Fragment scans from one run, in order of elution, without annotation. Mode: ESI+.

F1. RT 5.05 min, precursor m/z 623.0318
peak_mz | Intensity
---: | ---:
289.9286 | 6
331.9424 | 10
351.9498 | 7
393.9629 | 16
413.9698 | 13
415.9652 | 11
455.9818 | 15
457.9779 | 4
475.9886 | 16
477.9844 | 31
540.0039 | 83
541.0067 | 9
558.0156 | 26
623.0314 | 100

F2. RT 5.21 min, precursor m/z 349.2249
peak_mz | Intensity
---: | ---:
147.0907 | 6
349.2237 | 100

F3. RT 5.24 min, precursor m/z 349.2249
peak_mz | Intensity
---: | ---:
107.0516 | 5
163.0865 | 4
187.0071 | 4
197.1117 | 5
349.2245 | 100

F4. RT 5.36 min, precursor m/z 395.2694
peak_mz | Intensity
---: | ---:
123.0858 | 8
133.0747 | 4
135.0858 | 5
144.9988 | 5
158.0831 | 4
217.0541 | 6
229.0605 | 5
233.0551 | 4
337.1964 | 6
353.2005 | 5
395.2695 | 100

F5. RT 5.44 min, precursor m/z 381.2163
peak_mz | Intensity
---: | ---:
93.0350 | 8
95.0495 | 11
123.0860 | 12
133.0725 | 6
209.0939 | 100
210.0976 | 9
235.1107 | 25
265.1265 | 8
268.2859 | 19
291.1422 | 6
292.2904 | 6
293.1181 | 7
310.2961 | 15
379.2382 | 8

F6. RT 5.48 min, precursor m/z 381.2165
peak_mz | Intensity
---: | ---:
95.0513 | 13
95.9833 | 11
97.0669 | 10
106.9784 | 9
109.0679 | 9
173.1055 | 8
209.0951 | 100
210.0985 | 11
235.1118 | 30
265.1290 | 22
268.2843 | 46
310.2959 | 11
311.2945 | 9
379.2359 | 11

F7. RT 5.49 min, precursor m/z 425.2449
peak_mz | Intensity
---: | ---:
133.0744 | 4
135.0880 | 3
145.0747 | 5
161.1066 | 4
168.9865 | 5
171.0939 | 4
197.1104 | 3
199.1295 | 4
335.2449 | 16
336.2482 | 4
379.2348 | 13
393.1822 | 3
407.2355 | 4
425.2446 | 100

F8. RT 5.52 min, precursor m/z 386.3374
peak_mz | Intensity
---: | ---:
93.0350 | 13
95.0508 | 14
97.0307 | 15
107.0540 | 11
109.0699 | 12
121.0707 | 19
135.0892 | 13
149.1081 | 12
265.1999 | 11
268.2849 | 100
269.2889 | 28
292.2863 | 23
310.2980 | 53
311.2975 | 28

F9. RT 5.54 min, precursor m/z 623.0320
peak_mz | Intensity
---: | ---:
289.9297 | 6
331.9420 | 11
351.9491 | 7
393.9622 | 18
413.9688 | 12
415.9661 | 11
455.9817 | 17
457.9808 | 5
475.9883 | 19
477.9849 | 30
540.0041 | 86
541.0047 | 11
558.0156 | 28
623.0320 | 100

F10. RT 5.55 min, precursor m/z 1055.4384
peak_mz | Intensity
---: | ---:
156.0510 | 1
184.0530 | 1
281.0828 | 2
367.1295 | 2
453.1646 | 4
539.2103 | 3
540.2018 | 1
625.2545 | 3
711.2858 | 4
797.3187 | 2
883.3572 | 2
969.4001 | 1
970.3983 | 1
1055.4373 | 100

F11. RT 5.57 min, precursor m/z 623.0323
peak_mz | Intensity
---: | ---:
289.9291 | 6
331.9424 | 12
351.9512 | 9
393.9631 | 20
413.9700 | 13
415.9659 | 12
455.9821 | 19
457.9773 | 5
475.9900 | 18
477.9855 | 34
540.0039 | 92
541.0068 | 12
558.0153 | 29
623.0323 | 100

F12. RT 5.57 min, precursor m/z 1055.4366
peak_mz | Intensity
---: | ---:
184.0522 | 2
223.0735 | 1
281.0858 | 1
367.1274 | 3
453.1627 | 2
539.2121 | 5
625.2449 | 6
711.2856 | 4
712.2886 | 1
797.3215 | 3
883.3687 | 2
1055.4376 | 100

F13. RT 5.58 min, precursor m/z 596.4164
peak_mz | Intensity
---: | ---:
135.0885 | 2
155.0603 | 2
184.0526 | 3
195.0741 | 2
560.3907 | 2
578.4089 | 13
579.4015 | 4
580.4023 | 2
593.2943 | 4
593.3707 | 3
594.2942 | 2
594.3998 | 2
594.4940 | 2
596.4164 | 100

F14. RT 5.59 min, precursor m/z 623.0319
peak_mz | Intensity
---: | ---:
289.9293 | 5
331.9428 | 10
351.9514 | 7
393.9630 | 21
413.9700 | 11
415.9655 | 13
455.9813 | 16
457.9778 | 5
475.9893 | 20
477.9851 | 32
540.0037 | 85
541.0065 | 8
558.0160 | 28
623.0323 | 100

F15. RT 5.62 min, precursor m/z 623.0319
peak_mz | Intensity
---: | ---:
289.9303 | 5
331.9431 | 10
351.9513 | 7
393.9638 | 17
413.9708 | 11
415.9649 | 12
455.9823 | 16
457.9783 | 6
475.9890 | 19
477.9859 | 33
540.0038 | 80
541.0064 | 8
558.0148 | 27
623.0322 | 100

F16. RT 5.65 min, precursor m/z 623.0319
peak_mz | Intensity
---: | ---:
289.9295 | 7
331.9437 | 13
351.9496 | 8
393.9625 | 23
413.9706 | 14
415.9653 | 12
455.9827 | 19
457.9802 | 7
475.9884 | 24
477.9850 | 37
540.0037 | 97
541.0079 | 9
558.0140 | 30
623.0312 | 100

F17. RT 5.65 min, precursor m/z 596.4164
peak_mz | Intensity
---: | ---:
171.0933 | 1
176.0357 | 1
253.1811 | 1
299.1831 | 1
311.2043 | 2
578.3997 | 2
579.4028 | 1
593.2402 | 2
593.2936 | 1
593.3944 | 1
594.2964 | 1
594.3877 | 1
594.4263 | 2
596.4156 | 100

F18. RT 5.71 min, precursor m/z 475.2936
peak_mz | Intensity
---: | ---:
95.0525 | 8
105.0371 | 7
107.0527 | 8
135.0903 | 9
145.0736 | 7
147.0889 | 6
161.1091 | 7
251.0311 | 100
307.0979 | 68
308.0980 | 23
363.1620 | 49
364.1688 | 16
419.2301 | 13
475.2940 | 7

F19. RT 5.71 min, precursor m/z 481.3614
peak_mz | Intensity
---: | ---:
109.0707 | 4
123.0509 | 4
135.0885 | 7
137.0316 | 5
145.0732 | 3
187.0871 | 3
325.2039 | 5
371.2075 | 13
398.3028 | 3
413.3322 | 5
415.3285 | 3
478.3999 | 15
479.2686 | 14
481.3612 | 100

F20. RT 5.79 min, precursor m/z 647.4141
peak_mz | Intensity
---: | ---:
163.0911 | 3
184.0514 | 14
203.0329 | 4
287.1851 | 3
315.1880 | 7
317.1986 | 4
324.2424 | 5
333.1886 | 3
585.4127 | 16
586.4122 | 9
644.3810 | 4
645.4092 | 5
645.4565 | 5
647.4134 | 100

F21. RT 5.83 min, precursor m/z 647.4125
peak_mz | Intensity
---: | ---:
184.0498 | 6
203.0325 | 4
269.1737 | 3
315.1794 | 4
324.2426 | 4
331.2141 | 3
333.1940 | 4
547.3524 | 3
585.4134 | 23
586.4122 | 11
629.4053 | 5
645.3879 | 5
645.4232 | 6
647.4128 | 100

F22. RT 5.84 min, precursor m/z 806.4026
peak_mz | Intensity
---: | ---:
134.0677 | 1
184.0508 | 12
244.1162 | 1
245.1209 | 1
262.1240 | 1
331.2153 | 1
384.1726 | 2
545.2565 | 1
546.2652 | 1
645.3164 | 3
646.3163 | 1
724.5338 | 1
803.5079 | 1
806.4025 | 100

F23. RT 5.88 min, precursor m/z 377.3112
peak_mz | Intensity
---: | ---:
135.0883 | 13
142.0498 | 12
143.0571 | 6
149.1064 | 10
157.0753 | 100
158.0804 | 11
159.0922 | 53
171.0927 | 14
183.0950 | 8
197.1141 | 9
225.1450 | 9
251.1582 | 11
253.1790 | 8
377.3105 | 69

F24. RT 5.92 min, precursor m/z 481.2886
peak_mz | Intensity
---: | ---:
149.0302 | 1
195.0760 | 1
329.1962 | 2
355.2150 | 43
356.2177 | 13
357.2261 | 2
373.2250 | 2
374.2264 | 1
383.3241 | 4
384.3253 | 4
478.3378 | 1
479.3068 | 3
479.3466 | 2
481.2882 | 100

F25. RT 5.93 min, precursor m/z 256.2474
peak_mz | Intensity
---: | ---:
74.0195 | 3
88.0396 | 13
102.0574 | 9
116.0775 | 4
256.2473 | 100

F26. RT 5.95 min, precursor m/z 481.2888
peak_mz | Intensity
---: | ---:
107.0528 | 1
123.0120 | 1
135.0882 | 1
153.0658 | 1
355.2151 | 45
356.2185 | 12
357.2155 | 1
373.2271 | 2
383.3218 | 4
384.3237 | 1
399.3171 | 1
479.3131 | 3
479.3404 | 2
481.2879 | 100

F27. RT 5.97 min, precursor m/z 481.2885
peak_mz | Intensity
---: | ---:
109.0694 | 1
135.0880 | 2
153.0654 | 3
168.0408 | 2
201.1432 | 1
207.0823 | 1
355.2146 | 42
356.2177 | 12
357.2251 | 2
373.2256 | 3
383.3214 | 4
479.2298 | 1
479.3360 | 5
481.2885 | 100

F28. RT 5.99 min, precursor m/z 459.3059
peak_mz | Intensity
---: | ---:
107.0538 | 12
121.0716 | 9
145.0735 | 9
147.0891 | 8
149.1060 | 17
163.1257 | 10
191.0842 | 11
219.1918 | 8
245.1370 | 12
315.2188 | 21
421.3391 | 7
439.3504 | 7
457.3455 | 100
457.4100 | 11

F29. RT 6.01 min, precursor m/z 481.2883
peak_mz | Intensity
---: | ---:
95.0502 | 5
121.0728 | 5
140.0431 | 8
161.1053 | 8
168.0419 | 17
355.2162 | 38
356.2148 | 17
461.2932 | 5
478.3384 | 21
479.2692 | 16
479.3421 | 28
481.2870 | 100

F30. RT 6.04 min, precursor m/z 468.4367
peak_mz | Intensity
---: | ---:
102.0583 | 28
109.0692 | 5
135.0886 | 6
311.2819 | 62
312.2853 | 14
328.3112 | 22
329.3155 | 8
368.3436 | 100
369.3473 | 29
394.3587 | 5
453.3288 | 4
465.3259 | 9
466.3309 | 5
468.4358 | 52

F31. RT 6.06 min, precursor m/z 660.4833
peak_mz | Intensity
---: | ---:
109.0689 | 12
111.0497 | 30
137.0696 | 27
169.0963 | 12
184.0488 | 15
214.1234 | 20
321.1679 | 34
329.0657 | 19
332.2432 | 14
339.1803 | 22
486.3533 | 14
657.4205 | 54
658.4185 | 28
660.4846 | 100

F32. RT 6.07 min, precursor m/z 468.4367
peak_mz | Intensity
---: | ---:
102.0593 | 14
109.0677 | 7
147.0909 | 4
159.0921 | 6
175.1263 | 5
187.1245 | 5
311.2824 | 61
312.2895 | 11
328.3105 | 14
368.3445 | 100
369.3460 | 26
453.3341 | 11
466.3071 | 5
468.4368 | 55

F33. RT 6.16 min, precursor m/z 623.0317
peak_mz | Intensity
---: | ---:
289.9296 | 5
331.9421 | 10
351.9503 | 7
393.9637 | 20
413.9700 | 12
415.9665 | 13
455.9829 | 19
457.9802 | 5
475.9889 | 21
477.9849 | 33
540.0037 | 86
541.0073 | 11
558.0139 | 30
623.0314 | 100

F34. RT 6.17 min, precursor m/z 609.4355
peak_mz | Intensity
---: | ---:
145.0742 | 7
147.0904 | 9
157.0751 | 14
159.0916 | 18
173.1093 | 13
175.0883 | 7
253.1787 | 11
317.2696 | 7
383.3557 | 14
393.3436 | 96
394.3474 | 30
411.3555 | 100
412.3589 | 30
429.3658 | 10

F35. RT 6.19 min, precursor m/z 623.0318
peak_mz | Intensity
---: | ---:
289.9299 | 6
331.9429 | 11
351.9502 | 8
393.9630 | 18
413.9693 | 12
415.9661 | 13
455.9825 | 17
457.9799 | 7
475.9898 | 20
477.9849 | 32
540.0033 | 87
541.0059 | 10
558.0157 | 31
623.0315 | 100

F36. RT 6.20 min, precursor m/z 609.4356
peak_mz | Intensity
---: | ---:
95.0502 | 15
157.0775 | 12
159.0921 | 21
163.0882 | 13
173.1096 | 15
185.1116 | 13
199.1284 | 13
253.1788 | 13
383.3587 | 24
393.3435 | 82
394.3462 | 30
411.3565 | 100
412.3570 | 42
429.3621 | 15

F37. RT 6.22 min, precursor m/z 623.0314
peak_mz | Intensity
---: | ---:
269.9217 | 5
289.9307 | 7
331.9425 | 12
351.9506 | 9
393.9629 | 22
413.9683 | 14
415.9659 | 13
455.9826 | 19
475.9891 | 24
477.9844 | 37
540.0037 | 90
541.0051 | 10
558.0156 | 32
623.0316 | 100

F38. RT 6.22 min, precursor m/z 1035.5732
peak_mz | Intensity
---: | ---:
259.1542 | 22
260.1573 | 11
489.2054 | 13
545.2717 | 10
561.2649 | 16
693.3607 | 11
694.3724 | 12
709.3601 | 10
969.5750 | 31
970.5786 | 24
1002.5716 | 63
1003.5776 | 34
1004.5785 | 15
1035.5724 | 100

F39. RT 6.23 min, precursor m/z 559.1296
peak_mz | Intensity
---: | ---:
109.0716 | 3
123.0886 | 2
223.0506 | 3
226.0437 | 3
281.1240 | 4
285.9957 | 3
286.9949 | 3
301.0428 | 5
356.0615 | 2
357.0571 | 6
520.3141 | 2
556.3372 | 3
557.3653 | 6
559.1286 | 100

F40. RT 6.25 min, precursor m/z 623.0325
peak_mz | Intensity
---: | ---:
289.9293 | 5
331.9430 | 10
351.9494 | 8
393.9621 | 23
413.9693 | 12
415.9662 | 13
455.9825 | 19
457.9764 | 6
475.9892 | 18
477.9858 | 36
540.0041 | 90
541.0060 | 8
558.0162 | 27
623.0314 | 100

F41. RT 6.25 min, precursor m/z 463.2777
peak_mz | Intensity
---: | ---:
93.0359 | 1
95.0504 | 2
107.0551 | 1
109.0666 | 2
121.0693 | 2
131.0183 | 1
135.0880 | 1
145.0726 | 2
163.0899 | 1
355.2152 | 33
356.2173 | 10
357.2202 | 2
461.3046 | 2
463.2767 | 100

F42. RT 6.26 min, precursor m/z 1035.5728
peak_mz | Intensity
---: | ---:
259.1534 | 22
260.1575 | 14
561.2645 | 25
637.2941 | 17
693.3722 | 16
694.3615 | 20
765.4272 | 14
936.5828 | 15
969.5732 | 26
970.5715 | 34
971.5903 | 18
1002.5710 | 73
1003.5771 | 46
1035.5713 | 100

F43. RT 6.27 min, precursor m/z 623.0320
peak_mz | Intensity
---: | ---:
289.9286 | 6
331.9426 | 12
351.9498 | 9
393.9625 | 21
413.9695 | 14
415.9664 | 14
455.9826 | 18
457.9775 | 6
475.9895 | 17
477.9857 | 36
540.0034 | 100
541.0071 | 10
558.0161 | 29
623.0316 | 100

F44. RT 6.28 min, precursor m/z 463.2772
peak_mz | Intensity
---: | ---:
83.0504 | 2
95.0521 | 2
109.0701 | 3
123.0870 | 2
133.0733 | 2
147.0896 | 3
251.1648 | 2
355.2160 | 36
356.2160 | 10
381.3436 | 2
409.3423 | 2
427.3526 | 2
428.3515 | 2
463.2765 | 100

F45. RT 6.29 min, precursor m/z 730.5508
peak_mz | Intensity
---: | ---:
167.1194 | 12
184.0507 | 100
231.1923 | 10
243.1948 | 13
260.2219 | 51
261.2086 | 19
272.2437 | 14
276.2173 | 25
278.2325 | 20
336.2818 | 10
514.4578 | 25
532.4705 | 16
534.4837 | 12
548.4636 | 26

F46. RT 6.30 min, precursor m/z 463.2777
peak_mz | Intensity
---: | ---:
81.0326 | 4
109.0697 | 5
140.0439 | 9
145.0745 | 4
147.0900 | 4
168.0404 | 4
201.1071 | 3
239.1599 | 4
355.2147 | 31
356.2206 | 7
391.3276 | 3
461.3075 | 6
461.3557 | 3
463.2766 | 100

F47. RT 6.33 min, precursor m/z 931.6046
peak_mz | Intensity
---: | ---:
184.0530 | 3
209.0959 | 1
210.1283 | 4
211.1319 | 2
259.1580 | 2
437.1891 | 2
502.3478 | 2
503.3424 | 1
804.5054 | 1
928.7308 | 1
929.5897 | 2
929.6224 | 3
929.7307 | 1
931.6027 | 100

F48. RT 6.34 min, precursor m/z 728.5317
peak_mz | Intensity
---: | ---:
131.0563 | 22
167.1195 | 29
184.0517 | 100
259.1874 | 23
260.2226 | 65
272.2426 | 16
276.2174 | 97
277.1992 | 21
294.2289 | 26
530.4515 | 24
532.4693 | 21
534.4867 | 14
548.4632 | 65
549.4676 | 18

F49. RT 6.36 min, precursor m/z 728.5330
peak_mz | Intensity
---: | ---:
167.1190 | 20
184.0508 | 100
247.1898 | 16
259.1929 | 17
260.2212 | 15
276.2184 | 92
277.2045 | 19
294.2291 | 23
348.2772 | 22
364.3112 | 19
530.4515 | 21
548.4636 | 39
549.4636 | 29
550.4819 | 26

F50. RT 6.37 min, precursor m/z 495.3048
peak_mz | Intensity
---: | ---:
109.0701 | 5
119.0548 | 3
137.0679 | 4
168.1506 | 3
182.1689 | 4
322.2609 | 3
355.2140 | 27
356.2185 | 6
373.2273 | 3
408.3038 | 2
451.3081 | 3
493.3271 | 7
493.3732 | 5
495.3039 | 100

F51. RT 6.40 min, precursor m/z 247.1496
peak_mz | Intensity
---: | ---:
107.0273 | 4
124.0571 | 100
125.0592 | 13
148.0609 | 21
165.0891 | 14

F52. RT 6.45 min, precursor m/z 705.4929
peak_mz | Intensity
---: | ---:
156.0771 | 14
184.0513 | 100
209.0927 | 18
251.1087 | 13
265.1243 | 14
307.1359 | 14
540.4594 | 31
541.4606 | 15
542.4404 | 16
549.3745 | 40
605.4003 | 64
606.4055 | 22
703.4724 | 50
705.4932 | 43

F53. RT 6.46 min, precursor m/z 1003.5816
peak_mz | Intensity
---: | ---:
259.1533 | 40
260.1557 | 13
443.2355 | 11
529.2767 | 14
694.3703 | 18
695.3712 | 12
937.5880 | 45
938.5854 | 23
939.5880 | 12
970.5829 | 89
971.5889 | 46
972.5895 | 19
1001.5731 | 12
1003.5818 | 100

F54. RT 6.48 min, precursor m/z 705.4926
peak_mz | Intensity
---: | ---:
184.0508 | 100
209.0953 | 15
251.1075 | 21
540.4589 | 28
542.4402 | 15
549.3723 | 70
550.3786 | 30
603.3854 | 31
604.3924 | 12
605.4003 | 53
606.4019 | 26
702.4671 | 15
703.4828 | 28
705.4970 | 25

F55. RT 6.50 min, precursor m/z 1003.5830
peak_mz | Intensity
---: | ---:
259.1530 | 36
260.1559 | 17
515.2610 | 14
529.2753 | 17
694.3660 | 13
733.4304 | 13
734.4384 | 14
937.5910 | 29
938.5845 | 30
970.5836 | 64
971.5784 | 33
972.5923 | 17
1001.5717 | 17
1003.5803 | 100

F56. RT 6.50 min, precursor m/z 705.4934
peak_mz | Intensity
---: | ---:
184.0507 | 100
209.0948 | 30
295.1383 | 18
319.2119 | 20
540.4629 | 33
542.4382 | 27
547.3600 | 25
549.3749 | 75
550.3777 | 27
603.3837 | 51
604.3898 | 20
605.3992 | 54
606.4060 | 17
703.4753 | 33

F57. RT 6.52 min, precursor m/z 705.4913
peak_mz | Intensity
---: | ---:
184.0505 | 100
209.0956 | 31
295.1360 | 19
319.2151 | 32
375.2403 | 19
540.4601 | 28
547.3595 | 48
549.3757 | 56
550.3737 | 21
603.3871 | 76
604.3908 | 19
605.3978 | 32
703.4774 | 39
705.4931 | 31

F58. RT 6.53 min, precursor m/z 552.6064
peak_mz | Intensity
---: | ---:
210.0535 | 4
225.0259 | 2
283.2485 | 3
296.3185 | 58
297.3219 | 13
300.3153 | 6
301.3154 | 3
355.0625 | 3
534.5955 | 10
535.5982 | 4
549.3740 | 4
550.4008 | 5
550.6244 | 18
552.6055 | 100

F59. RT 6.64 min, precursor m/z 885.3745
peak_mz | Intensity
---: | ---:
91.0189 | 13
119.0549 | 65
441.3666 | 30
442.3693 | 17
495.1300 | 9
649.2133 | 25
650.2134 | 12
689.2471 | 31
690.2468 | 9
767.2946 | 60
768.2990 | 25
807.3286 | 38
808.3299 | 20
885.3736 | 100

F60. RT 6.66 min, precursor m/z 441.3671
peak_mz | Intensity
---: | ---:
95.0515 | 8
109.0694 | 8
123.0866 | 7
135.0891 | 12
137.1053 | 8
149.0699 | 17
149.1063 | 9
175.1246 | 7
177.1401 | 7
189.1413 | 8
233.1725 | 11
287.2240 | 18
439.3513 | 65
441.3662 | 100

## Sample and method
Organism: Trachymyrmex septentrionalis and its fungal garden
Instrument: impact HD
Extract: dichloromethane:methanol 2:1
Material: fungus garden
Latitude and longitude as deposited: 34.69 N, 78.62 W
Title: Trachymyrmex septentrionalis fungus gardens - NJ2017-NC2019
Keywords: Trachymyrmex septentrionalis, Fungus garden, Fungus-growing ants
